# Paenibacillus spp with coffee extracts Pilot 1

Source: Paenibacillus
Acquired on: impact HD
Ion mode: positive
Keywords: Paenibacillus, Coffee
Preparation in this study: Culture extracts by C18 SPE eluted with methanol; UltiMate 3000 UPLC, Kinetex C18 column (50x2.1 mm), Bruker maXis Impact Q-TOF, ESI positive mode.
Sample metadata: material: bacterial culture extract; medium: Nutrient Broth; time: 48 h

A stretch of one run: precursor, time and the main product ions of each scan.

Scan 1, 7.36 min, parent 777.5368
> (777.536, 1.00)
> (748.514, 0.44)
> (749.017, 0.32)
> (749.518, 0.10)
> (755.835, 0.04)
> (775.515, 0.03)
> (755.511, 0.03)
> (775.855, 0.03)
> (775.191, 0.03)
> (750.017, 0.02)
> (756.168, 0.02)

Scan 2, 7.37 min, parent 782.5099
> (748.515, 1.00)
> (749.018, 1.00)
> (749.520, 0.56)
> (779.041, 0.33)
> (778.540, 0.23)
> (750.020, 0.19)
> (779.541, 0.13)
> (750.516, 0.05)

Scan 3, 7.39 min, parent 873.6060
> (873.607, 1.00)
> (869.857, 0.06)
> (869.600, 0.03)
> (870.104, 0.03)
> (117.064, 0.02)
> (853.240, 0.02)
> (853.578, 0.02)
> (870.352, 0.01)
> (870.610, 0.01)
> (844.587, 0.01)
> (819.221, 0.01)
> (852.903, 0.01)
> (855.350, 0.01)
> (818.890, 0.01)
> (853.911, 0.01)
> (175.110, 0.01)
> (854.844, 0.01)
> (869.348, 0.01)

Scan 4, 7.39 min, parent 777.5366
> (777.537, 1.00)
> (748.516, 0.21)
> (749.015, 0.14)
> (749.516, 0.05)
> (755.846, 0.04)
> (775.519, 0.04)
> (756.178, 0.03)
> (755.508, 0.03)
> (775.191, 0.03)
> (775.852, 0.02)
> (157.101, 0.02)
> (774.858, 0.01)
> (721.477, 0.01)
> (722.491, 0.01)

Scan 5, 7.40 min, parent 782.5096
> (749.017, 1.00)
> (779.040, 0.88)
> (748.515, 0.87)
> (778.540, 0.58)
> (749.517, 0.46)
> (779.541, 0.35)
> (750.019, 0.17)
> (780.043, 0.09)
> (778.040, 0.09)
> (756.507, 0.08)
> (755.841, 0.07)
> (780.519, 0.07)
> (755.501, 0.05)
> (756.180, 0.05)
> (721.486, 0.05)
> (254.969, 0.05)
> (721.822, 0.05)
> (228.966, 0.05)

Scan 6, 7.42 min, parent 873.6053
> (873.606, 1.00)
> (869.857, 0.05)
> (869.605, 0.04)
> (870.104, 0.03)
> (870.356, 0.02)
> (853.236, 0.02)
> (855.093, 0.01)
> (854.844, 0.01)
> (853.583, 0.01)
> (852.902, 0.01)
> (853.901, 0.01)
> (869.352, 0.01)
> (854.592, 0.01)
> (117.064, 0.01)
> (778.034, 0.01)
> (447.285, 0.01)
> (233.159, 0.01)
> (844.588, 0.01)

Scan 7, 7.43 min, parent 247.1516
> (124.061, 1.00)
> (148.063, 0.26)
> (107.032, 0.10)
> (165.091, 0.07)
> (125.063, 0.06)
> (83.028, 0.04)

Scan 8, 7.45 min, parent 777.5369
> (777.536, 1.00)
> (775.183, 0.03)
> (755.847, 0.02)
> (774.857, 0.02)
> (775.522, 0.02)
> (157.101, 0.02)
> (755.513, 0.02)
> (775.849, 0.01)
> (756.179, 0.01)
> (748.513, 0.01)
> (749.012, 0.01)
> (749.518, 0.01)
> (756.512, 0.01)

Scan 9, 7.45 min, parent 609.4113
> (609.409, 1.00)
> (590.065, 0.14)
> (590.726, 0.07)
> (228.968, 0.06)
> (590.399, 0.05)
> (254.969, 0.04)
> (104.965, 0.04)
> (172.959, 0.04)
> (184.868, 0.04)
> (186.974, 0.03)
> (176.047, 0.03)
> (589.727, 0.03)
> (310.300, 0.02)
> (214.955, 0.02)
> (591.076, 0.02)
> (175.013, 0.02)
> (115.049, 0.02)
> (240.949, 0.02)

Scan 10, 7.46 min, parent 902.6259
> (902.627, 1.00)
> (873.608, 0.32)
> (874.107, 0.25)
> (874.606, 0.13)
> (777.534, 0.04)
> (869.605, 0.03)
> (240.951, 0.03)
> (872.595, 0.03)
> (883.865, 0.03)
> (778.039, 0.03)
> (883.612, 0.03)
> (884.119, 0.03)
> (869.355, 0.03)
> (873.105, 0.03)
> (875.115, 0.03)
> (898.870, 0.02)
> (884.611, 0.02)
> (870.111, 0.02)

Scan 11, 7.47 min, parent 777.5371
> (777.536, 1.00)
> (775.194, 0.02)
> (775.526, 0.02)
> (774.854, 0.02)
> (157.100, 0.01)
> (755.840, 0.01)
> (775.857, 0.01)
> (755.506, 0.01)
> (756.175, 0.01)
> (756.509, 0.01)

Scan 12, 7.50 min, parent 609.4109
> (609.410, 1.00)
> (240.953, 0.03)
> (184.868, 0.02)
> (590.068, 0.02)
> (214.949, 0.02)
> (228.968, 0.02)
> (254.970, 0.02)
> (590.405, 0.02)
> (175.113, 0.01)
> (176.045, 0.01)
> (172.961, 0.01)
> (186.975, 0.01)
> (104.963, 0.01)
> (590.724, 0.01)
> (591.069, 0.01)
> (607.318, 0.01)
> (313.188, 0.01)
> (186.102, 0.01)

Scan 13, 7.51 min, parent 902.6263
> (902.627, 1.00)
> (873.604, 0.07)
> (874.109, 0.06)
> (883.873, 0.03)
> (869.601, 0.03)
> (874.612, 0.03)
> (869.355, 0.03)
> (777.538, 0.02)
> (778.038, 0.02)
> (884.116, 0.02)
> (869.850, 0.02)
> (838.562, 0.01)
> (778.548, 0.01)
> (866.092, 0.01)
> (240.950, 0.01)
> (898.881, 0.01)
> (884.367, 0.01)
> (838.239, 0.01)

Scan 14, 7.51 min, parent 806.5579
> (806.558, 1.00)
> (777.536, 0.58)
> (778.038, 0.35)
> (778.538, 0.13)
> (804.540, 0.12)
> (804.206, 0.09)
> (804.879, 0.08)
> (519.256, 0.03)
> (789.528, 0.02)

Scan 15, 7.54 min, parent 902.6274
> (902.626, 1.00)
> (883.867, 0.03)
> (873.602, 0.03)
> (869.856, 0.02)
> (898.880, 0.02)
> (869.602, 0.02)
> (777.535, 0.02)
> (884.111, 0.02)
> (117.064, 0.02)
> (869.357, 0.02)
> (838.231, 0.01)
> (884.368, 0.01)
> (874.110, 0.01)
> (869.103, 0.01)
> (899.133, 0.01)
> (389.244, 0.01)
> (778.044, 0.01)
> (866.097, 0.01)

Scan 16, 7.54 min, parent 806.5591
> (806.559, 1.00)
> (777.538, 0.31)
> (778.038, 0.20)
> (778.540, 0.08)
> (804.541, 0.05)
> (804.878, 0.05)
> (804.208, 0.04)
> (789.532, 0.03)
> (779.037, 0.02)
> (804.746, 0.02)
> (751.165, 0.02)
> (519.257, 0.01)
> (775.859, 0.01)
> (157.101, 0.01)

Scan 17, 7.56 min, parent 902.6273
> (902.627, 1.00)
> (883.860, 0.02)
> (869.357, 0.02)
> (884.113, 0.02)
> (869.607, 0.01)
> (873.602, 0.01)
> (117.064, 0.01)
> (843.236, 0.01)
> (884.366, 0.01)
> (838.232, 0.01)
> (898.896, 0.01)
> (866.094, 0.01)
> (175.111, 0.01)
> (777.543, 0.01)
> (857.914, 0.01)
> (899.133, 0.01)
> (186.104, 0.01)
> (240.951, 0.01)

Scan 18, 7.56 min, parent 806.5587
> (806.558, 1.00)
> (777.535, 0.14)
> (778.038, 0.10)
> (804.540, 0.05)
> (778.538, 0.03)
> (804.207, 0.03)
> (804.873, 0.02)
> (804.760, 0.01)
> (157.100, 0.01)
> (99.052, 0.01)
> (789.865, 0.01)
> (519.256, 0.01)
> (254.968, 0.01)
> (789.527, 0.01)
> (760.497, 0.01)
> (775.531, 0.01)
> (790.211, 0.01)
> (240.949, 0.01)

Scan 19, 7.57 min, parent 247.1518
> (124.061, 1.00)
> (148.065, 0.18)
> (165.091, 0.11)
> (125.063, 0.07)
> (107.031, 0.06)
> (83.031, 0.04)

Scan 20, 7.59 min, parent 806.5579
> (806.557, 1.00)
> (777.538, 0.05)
> (778.041, 0.04)
> (804.871, 0.03)
> (804.201, 0.02)
> (804.541, 0.02)
> (157.100, 0.01)
> (778.539, 0.01)
> (780.189, 0.01)
> (519.257, 0.01)
> (775.528, 0.01)
> (789.537, 0.01)
> (760.509, 0.01)
> (804.961, 0.01)
> (177.097, 0.01)
> (214.949, 0.01)
> (803.546, 0.01)
> (240.952, 0.01)

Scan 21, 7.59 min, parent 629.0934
> (629.092, 1.00)
> (609.411, 0.38)
> (609.745, 0.25)
> (610.080, 0.11)
> (610.406, 0.05)
> (104.965, 0.04)
> (627.530, 0.04)
> (214.952, 0.04)
> (228.969, 0.03)
> (608.739, 0.03)
> (609.073, 0.03)
> (254.966, 0.03)
> (172.959, 0.02)
> (186.975, 0.02)
> (240.952, 0.02)
> (184.871, 0.02)
> (266.877, 0.02)
> (627.325, 0.02)

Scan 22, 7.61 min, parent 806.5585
> (806.558, 1.00)
> (777.535, 0.02)
> (157.099, 0.02)
> (804.212, 0.02)
> (804.541, 0.01)
> (254.971, 0.01)
> (778.045, 0.01)
> (760.172, 0.01)
> (760.853, 0.01)
> (804.872, 0.01)
> (99.052, 0.01)
> (774.848, 0.01)
> (775.518, 0.01)
> (778.531, 0.01)

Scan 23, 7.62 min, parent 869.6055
> (869.605, 1.00)
> (809.546, 0.40)
> (843.564, 0.22)
> (854.843, 0.21)
> (806.559, 0.21)
> (866.089, 0.21)
> (809.217, 0.19)
> (807.061, 0.19)
> (836.085, 0.17)
> (843.245, 0.17)
> (809.879, 0.17)
> (808.879, 0.17)
> (855.346, 0.16)
> (835.582, 0.16)
> (843.903, 0.14)
> (855.092, 0.11)
> (836.578, 0.11)
> (823.556, 0.10)

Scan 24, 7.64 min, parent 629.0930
> (629.092, 1.00)
> (609.747, 0.14)
> (609.411, 0.09)
> (610.078, 0.05)
> (172.960, 0.04)
> (610.418, 0.03)
> (627.527, 0.03)
> (186.975, 0.03)
> (115.048, 0.02)
> (117.063, 0.02)
> (254.970, 0.02)
> (215.126, 0.02)
> (608.721, 0.02)
> (627.357, 0.02)
> (214.955, 0.01)
> (184.868, 0.01)
> (200.935, 0.01)
> (175.015, 0.01)

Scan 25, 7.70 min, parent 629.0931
> (629.093, 1.00)
> (609.410, 0.03)
> (609.751, 0.02)
> (627.538, 0.02)
> (228.966, 0.01)
> (240.954, 0.01)
> (172.958, 0.01)
> (627.417, 0.01)
> (254.971, 0.01)
> (186.976, 0.01)
> (389.242, 0.01)
> (214.952, 0.01)
> (610.077, 0.01)
> (117.063, 0.01)
> (226.935, 0.01)
> (313.185, 0.01)
> (496.325, 0.01)
> (505.339, 0.01)

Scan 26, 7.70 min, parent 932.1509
> (932.150, 1.00)
> (930.640, 0.11)
> (903.127, 0.07)
> (902.629, 0.05)
> (913.382, 0.03)
> (877.256, 0.03)
> (895.116, 0.03)
> (906.943, 0.02)
> (906.610, 0.02)
> (877.603, 0.02)
> (869.856, 0.02)
> (903.621, 0.02)
> (902.117, 0.02)
> (870.106, 0.02)
> (877.932, 0.02)
> (807.563, 0.02)
> (913.132, 0.02)
> (214.952, 0.02)

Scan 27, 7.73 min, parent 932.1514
> (932.151, 1.00)
> (930.642, 0.09)
> (877.257, 0.03)
> (902.633, 0.03)
> (903.125, 0.03)
> (869.356, 0.03)
> (906.607, 0.02)
> (876.921, 0.02)
> (869.605, 0.02)
> (906.946, 0.02)
> (912.895, 0.02)
> (894.613, 0.02)
> (877.592, 0.02)
> (913.141, 0.01)
> (869.105, 0.01)
> (117.065, 0.01)
> (857.580, 0.01)
> (907.615, 0.01)

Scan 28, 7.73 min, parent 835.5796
> (835.580, 1.00)
> (685.438, 0.16)
> (806.559, 0.15)
> (807.060, 0.12)
> (686.442, 0.07)
> (809.544, 0.07)
> (809.214, 0.06)
> (807.563, 0.05)
> (157.100, 0.03)
> (809.884, 0.03)
> (808.882, 0.02)
> (519.253, 0.02)
> (775.185, 0.02)
> (813.883, 0.02)
> (779.524, 0.02)
> (172.957, 0.02)
> (254.969, 0.02)
> (779.858, 0.02)

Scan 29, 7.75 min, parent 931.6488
> (931.649, 1.00)
> (877.262, 0.03)
> (913.140, 0.02)
> (876.927, 0.02)
> (877.595, 0.02)
> (877.923, 0.02)
> (906.272, 0.02)
> (175.111, 0.02)
> (869.852, 0.02)
> (869.609, 0.01)
> (857.580, 0.01)
> (906.958, 0.01)
> (869.357, 0.01)
> (902.634, 0.01)
> (927.642, 0.01)
> (883.616, 0.01)
> (254.967, 0.01)
> (505.333, 0.01)

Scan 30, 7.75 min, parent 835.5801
> (835.579, 1.00)
> (685.436, 0.14)
> (686.440, 0.07)
> (806.554, 0.06)
> (807.063, 0.04)
> (809.547, 0.04)
> (809.213, 0.04)
> (809.878, 0.03)
> (157.101, 0.03)
> (240.951, 0.02)
> (814.227, 0.02)
> (254.968, 0.02)
> (779.539, 0.02)
> (519.264, 0.01)
> (833.559, 0.01)
> (814.561, 0.01)
> (807.556, 0.01)
> (794.541, 0.01)

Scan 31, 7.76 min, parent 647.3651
> (647.365, 1.00)
> (628.759, 0.19)
> (629.093, 0.18)
> (629.429, 0.08)
> (644.106, 0.04)
> (644.436, 0.03)
> (608.421, 0.03)
> (629.758, 0.03)
> (643.762, 0.02)
> (104.964, 0.02)
> (172.959, 0.02)
> (228.966, 0.02)
> (176.048, 0.02)
> (628.417, 0.02)
> (158.944, 0.02)
> (266.882, 0.02)
> (186.976, 0.02)
> (254.969, 0.02)

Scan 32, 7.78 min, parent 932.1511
> (932.150, 1.00)
> (930.637, 0.06)
> (877.259, 0.05)
> (877.589, 0.03)
> (877.935, 0.02)
> (876.920, 0.02)
> (240.950, 0.02)
> (883.875, 0.02)
> (906.616, 0.01)
> (913.640, 0.01)
> (869.600, 0.01)
> (906.943, 0.01)
> (902.627, 0.01)
> (913.389, 0.01)
> (912.894, 0.01)
> (869.352, 0.01)
> (910.950, 0.01)
> (913.135, 0.01)

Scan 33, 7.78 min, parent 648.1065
> (648.106, 1.00)
> (628.757, 0.36)
> (629.093, 0.35)
> (629.428, 0.20)
> (608.421, 0.09)
> (214.951, 0.07)
> (240.950, 0.05)
> (629.757, 0.05)
> (609.424, 0.04)
> (628.083, 0.04)
> (172.958, 0.03)
> (630.095, 0.03)
> (186.978, 0.03)
> (645.502, 0.03)
> (175.113, 0.02)
> (645.550, 0.02)
> (268.982, 0.02)
> (228.963, 0.02)

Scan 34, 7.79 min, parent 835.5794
> (835.580, 1.00)
> (685.437, 0.09)
> (686.444, 0.04)
> (809.219, 0.02)
> (809.545, 0.02)
> (157.100, 0.02)
> (813.552, 0.01)
> (814.546, 0.01)
> (687.449, 0.01)
> (779.858, 0.01)
> (813.878, 0.01)
> (177.096, 0.01)
> (214.951, 0.01)
> (519.257, 0.01)
> (809.883, 0.01)
> (779.537, 0.01)
> (175.110, 0.01)
> (810.212, 0.01)

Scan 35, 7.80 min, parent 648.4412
> (648.441, 1.00)
> (628.757, 0.33)
> (629.091, 0.32)
> (629.429, 0.16)
> (608.420, 0.11)
> (629.766, 0.07)
> (172.960, 0.04)
> (186.976, 0.04)
> (609.419, 0.03)
> (240.951, 0.03)
> (630.100, 0.02)
> (645.414, 0.02)
> (645.482, 0.02)
> (628.098, 0.02)
> (438.280, 0.02)
> (409.253, 0.02)
> (214.950, 0.02)
> (645.547, 0.02)

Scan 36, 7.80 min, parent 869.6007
> (835.579, 1.00)
> (836.080, 0.78)
> (869.606, 0.76)
> (836.583, 0.53)
> (837.085, 0.23)
> (866.102, 0.22)
> (843.236, 0.20)
> (843.570, 0.17)
> (865.603, 0.12)
> (814.218, 0.10)
> (866.612, 0.09)
> (854.848, 0.09)
> (842.908, 0.08)
> (855.348, 0.08)
> (843.903, 0.07)
> (809.548, 0.07)
> (809.214, 0.06)
> (844.241, 0.06)

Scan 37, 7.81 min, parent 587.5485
> (587.547, 1.00)
> (519.257, 0.33)
> (520.263, 0.09)
> (104.963, 0.06)
> (186.975, 0.06)
> (521.262, 0.04)
> (184.868, 0.03)
> (585.460, 0.03)
> (585.532, 0.03)
> (584.392, 0.02)
> (474.307, 0.02)
> (172.958, 0.02)
> (200.933, 0.02)
> (176.993, 0.02)
> (437.193, 0.01)
> (240.950, 0.01)
> (418.247, 0.01)

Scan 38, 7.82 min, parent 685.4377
> (685.437, 1.00)
> (647.360, 0.02)
> (519.257, 0.01)
> (172.957, 0.01)
> (628.757, 0.01)
> (662.786, 0.01)
> (648.366, 0.01)
> (683.346, 0.01)
> (104.964, 0.01)
> (683.440, 0.01)
> (663.118, 0.01)
> (176.046, 0.01)

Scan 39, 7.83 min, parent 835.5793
> (835.578, 1.00)
> (685.437, 0.06)
> (686.442, 0.02)
> (157.100, 0.02)
> (813.885, 0.02)
> (779.521, 0.01)
> (780.206, 0.01)
> (687.443, 0.01)
> (779.862, 0.01)
> (813.555, 0.01)
> (814.547, 0.01)
> (833.886, 0.01)
> (814.221, 0.01)
> (809.200, 0.01)
> (254.969, 0.01)
> (99.051, 0.01)
> (809.556, 0.01)
> (214.949, 0.01)

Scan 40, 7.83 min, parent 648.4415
> (648.441, 1.00)
> (629.094, 0.13)
> (628.758, 0.13)
> (629.424, 0.10)
> (608.422, 0.10)
> (609.419, 0.04)
> (629.763, 0.03)
> (240.951, 0.03)
> (172.960, 0.03)
> (186.976, 0.02)
> (645.550, 0.02)
> (254.968, 0.02)
> (630.093, 0.02)
> (117.064, 0.02)
> (628.428, 0.01)
> (158.942, 0.01)
> (268.988, 0.01)
> (645.486, 0.01)

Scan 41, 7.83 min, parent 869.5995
> (836.081, 1.00)
> (835.580, 0.97)
> (869.608, 0.81)
> (836.584, 0.42)
> (866.107, 0.25)
> (837.087, 0.24)
> (865.601, 0.21)
> (843.572, 0.20)
> (843.232, 0.18)
> (855.093, 0.11)
> (855.344, 0.09)
> (854.842, 0.08)
> (843.902, 0.08)
> (813.550, 0.07)
> (854.594, 0.07)
> (837.589, 0.07)
> (855.597, 0.07)
> (842.905, 0.07)

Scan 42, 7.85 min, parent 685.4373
> (685.436, 1.00)
> (647.364, 0.02)
> (519.255, 0.01)
> (104.964, 0.01)
> (172.958, 0.01)
> (683.409, 0.01)
> (662.783, 0.01)
> (682.463, 0.01)
> (663.445, 0.01)
> (186.976, 0.01)
> (214.950, 0.01)

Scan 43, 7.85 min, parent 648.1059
> (648.105, 1.00)
> (608.422, 0.15)
> (628.759, 0.12)
> (629.089, 0.10)
> (629.428, 0.06)
> (609.419, 0.05)
> (186.976, 0.03)
> (240.951, 0.03)
> (104.963, 0.02)
> (629.756, 0.02)
> (254.967, 0.02)
> (645.549, 0.02)
> (628.422, 0.02)
> (117.065, 0.01)
> (268.984, 0.01)
> (172.961, 0.01)
> (115.048, 0.01)
> (228.966, 0.01)

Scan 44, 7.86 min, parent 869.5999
> (835.579, 1.00)
> (836.079, 0.90)
> (869.606, 0.71)
> (836.582, 0.46)
> (866.103, 0.33)
> (865.602, 0.26)
> (837.083, 0.19)
> (813.887, 0.11)
> (814.223, 0.10)
> (866.604, 0.10)
> (854.844, 0.09)
> (843.246, 0.09)
> (843.907, 0.08)
> (843.573, 0.08)
> (837.586, 0.06)
> (828.568, 0.06)
> (848.235, 0.06)
> (847.912, 0.06)

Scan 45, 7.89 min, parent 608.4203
> (608.419, 1.00)
> (172.958, 0.06)
> (186.976, 0.04)
> (240.954, 0.03)
> (104.964, 0.03)
> (254.966, 0.03)
> (64.944, 0.03)
> (228.967, 0.02)
> (184.868, 0.02)
> (605.397, 0.02)
> (176.046, 0.02)
> (158.943, 0.02)
> (226.938, 0.02)
> (606.377, 0.02)
> (123.018, 0.01)
> (90.948, 0.01)
> (540.456, 0.01)
> (531.480, 0.01)

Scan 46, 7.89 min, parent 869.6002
> (869.605, 1.00)
> (835.579, 0.88)
> (836.081, 0.88)
> (865.605, 0.42)
> (836.582, 0.41)
> (866.104, 0.39)
> (837.084, 0.21)
> (866.607, 0.20)
> (847.909, 0.20)
> (813.893, 0.18)
> (813.555, 0.16)
> (855.097, 0.15)
> (854.590, 0.11)
> (837.586, 0.11)
> (848.237, 0.11)
> (814.217, 0.10)
> (843.235, 0.09)
> (409.261, 0.07)

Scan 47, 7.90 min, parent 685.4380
> (685.438, 1.00)
> (682.465, 0.02)
> (519.259, 0.01)
> (667.455, 0.01)
> (228.968, 0.01)
> (186.975, 0.01)
> (663.112, 0.01)
> (647.370, 0.01)
> (104.965, 0.01)
> (682.799, 0.01)

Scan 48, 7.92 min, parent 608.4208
> (608.419, 1.00)
> (172.960, 0.06)
> (104.966, 0.05)
> (240.951, 0.05)
> (254.970, 0.05)
> (186.976, 0.04)
> (228.966, 0.04)
> (214.949, 0.04)
> (90.945, 0.03)
> (323.146, 0.03)
> (605.443, 0.03)
> (64.946, 0.02)
> (176.993, 0.02)
> (387.245, 0.02)
> (226.936, 0.02)
> (176.044, 0.02)
> (184.869, 0.02)
> (606.397, 0.02)

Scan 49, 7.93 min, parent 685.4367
> (685.436, 1.00)
> (667.454, 0.01)
> (519.258, 0.01)
> (682.463, 0.01)
> (682.130, 0.01)
> (186.976, 0.01)
> (667.783, 0.01)
> (663.117, 0.01)
> (214.952, 0.01)
> (682.785, 0.01)
> (662.783, 0.01)
> (176.045, 0.01)
> (663.443, 0.01)

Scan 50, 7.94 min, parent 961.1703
> (961.170, 1.00)
> (959.649, 0.09)
> (117.066, 0.02)
> (931.656, 0.02)
> (896.595, 0.02)
> (226.939, 0.02)
> (911.630, 0.02)
> (240.954, 0.01)
> (886.606, 0.01)
> (864.595, 0.01)
> (175.111, 0.01)
> (621.414, 0.01)
> (215.129, 0.01)
> (870.111, 0.01)
> (911.280, 0.01)
> (932.162, 0.01)
> (913.388, 0.01)
> (924.649, 0.01)

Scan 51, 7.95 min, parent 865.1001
> (865.103, 1.00)
> (862.584, 0.27)
> (862.918, 0.24)
> (862.249, 0.21)
> (863.252, 0.14)
> (835.575, 0.07)
> (863.589, 0.06)
> (813.885, 0.05)
> (836.075, 0.04)
> (813.548, 0.03)
> (847.580, 0.03)
> (836.578, 0.03)
> (847.911, 0.02)
> (814.217, 0.02)
> (493.324, 0.02)
> (532.348, 0.02)
> (513.012, 0.02)
> (648.441, 0.02)

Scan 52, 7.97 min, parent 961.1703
> (961.171, 1.00)
> (959.651, 0.08)
> (864.600, 0.03)
> (896.937, 0.02)
> (911.280, 0.02)
> (869.596, 0.02)
> (896.604, 0.02)
> (911.617, 0.02)
> (563.375, 0.02)
> (877.595, 0.02)
> (862.925, 0.02)
> (186.103, 0.02)
> (254.967, 0.02)
> (910.958, 0.02)
> (912.284, 0.01)
> (897.276, 0.01)
> (865.591, 0.01)
> (877.255, 0.01)

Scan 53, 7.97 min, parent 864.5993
> (864.600, 1.00)
> (862.584, 0.21)
> (862.916, 0.20)
> (862.247, 0.17)
> (813.882, 0.04)
> (157.101, 0.04)
> (813.549, 0.03)
> (814.219, 0.02)
> (835.571, 0.02)
> (254.966, 0.02)
> (554.369, 0.02)
> (847.918, 0.02)
> (836.076, 0.01)
> (590.062, 0.01)
> (117.065, 0.01)
> (493.325, 0.01)
> (848.230, 0.01)
> (843.240, 0.01)

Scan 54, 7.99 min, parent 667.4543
> (667.454, 1.00)
> (648.104, 0.39)
> (648.439, 0.34)
> (648.776, 0.25)
> (665.353, 0.13)
> (519.258, 0.13)
> (649.109, 0.11)
> (214.950, 0.04)
> (520.257, 0.04)
> (254.968, 0.04)
> (647.440, 0.03)
> (649.448, 0.03)
> (186.974, 0.03)
> (228.967, 0.03)
> (240.954, 0.03)
> (176.044, 0.02)
> (664.446, 0.02)
> (647.769, 0.02)

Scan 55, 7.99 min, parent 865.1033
> (865.101, 1.00)
> (862.585, 0.22)
> (862.917, 0.17)
> (862.247, 0.14)
> (863.249, 0.10)
> (863.584, 0.03)
> (813.885, 0.03)
> (813.544, 0.03)
> (847.572, 0.03)
> (814.211, 0.02)
> (254.968, 0.02)
> (157.100, 0.02)
> (847.912, 0.02)
> (848.242, 0.01)
> (648.117, 0.01)
> (843.250, 0.01)
> (513.004, 0.01)
> (429.282, 0.01)

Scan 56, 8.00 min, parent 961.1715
> (961.170, 1.00)
> (959.664, 0.04)
> (864.607, 0.03)
> (186.105, 0.03)
> (913.135, 0.02)
> (254.965, 0.02)
> (881.591, 0.02)
> (865.092, 0.02)
> (896.272, 0.02)
> (911.943, 0.02)
> (877.583, 0.02)
> (942.420, 0.01)
> (240.949, 0.01)
> (862.250, 0.01)
> (881.935, 0.01)
> (233.159, 0.01)
> (117.064, 0.01)
> (869.853, 0.01)

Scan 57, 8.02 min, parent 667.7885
> (667.788, 1.00)
> (648.107, 0.32)
> (648.441, 0.25)
> (648.774, 0.13)
> (519.256, 0.10)
> (665.358, 0.05)
> (649.111, 0.05)
> (520.264, 0.03)
> (214.948, 0.03)
> (649.439, 0.03)
> (172.959, 0.03)
> (254.972, 0.02)
> (90.948, 0.02)
> (240.950, 0.01)
> (228.963, 0.01)
> (380.236, 0.01)
> (255.142, 0.01)

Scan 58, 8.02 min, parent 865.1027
> (865.102, 1.00)
> (862.585, 0.15)
> (862.914, 0.13)
> (862.252, 0.11)
> (863.253, 0.07)
> (157.100, 0.04)
> (813.552, 0.02)
> (863.582, 0.02)
> (814.227, 0.02)
> (848.240, 0.02)
> (813.885, 0.02)
> (814.554, 0.01)
> (847.900, 0.01)
> (847.573, 0.01)
> (512.675, 0.01)
> (612.415, 0.01)
> (804.538, 0.01)
> (532.348, 0.01)

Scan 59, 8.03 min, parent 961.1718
> (961.171, 1.00)
> (959.650, 0.04)
> (911.620, 0.03)
> (865.107, 0.03)
> (240.950, 0.02)
> (911.285, 0.02)
> (869.610, 0.02)
> (945.300, 0.02)
> (186.105, 0.02)
> (912.889, 0.02)
> (869.845, 0.02)
> (864.604, 0.02)
> (902.605, 0.02)
> (898.369, 0.01)
> (233.160, 0.01)
> (893.614, 0.01)
> (931.637, 0.01)
> (505.331, 0.01)

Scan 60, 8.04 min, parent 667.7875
> (667.788, 1.00)
> (648.107, 0.22)
> (648.440, 0.16)
> (648.774, 0.13)
> (519.259, 0.05)
> (649.114, 0.04)
> (665.354, 0.02)
> (228.968, 0.02)
> (254.971, 0.02)
> (240.950, 0.02)
> (172.959, 0.02)
> (214.951, 0.02)
> (649.452, 0.02)
> (520.258, 0.01)
> (104.963, 0.01)
> (186.977, 0.01)
> (409.262, 0.01)
> (447.287, 0.01)
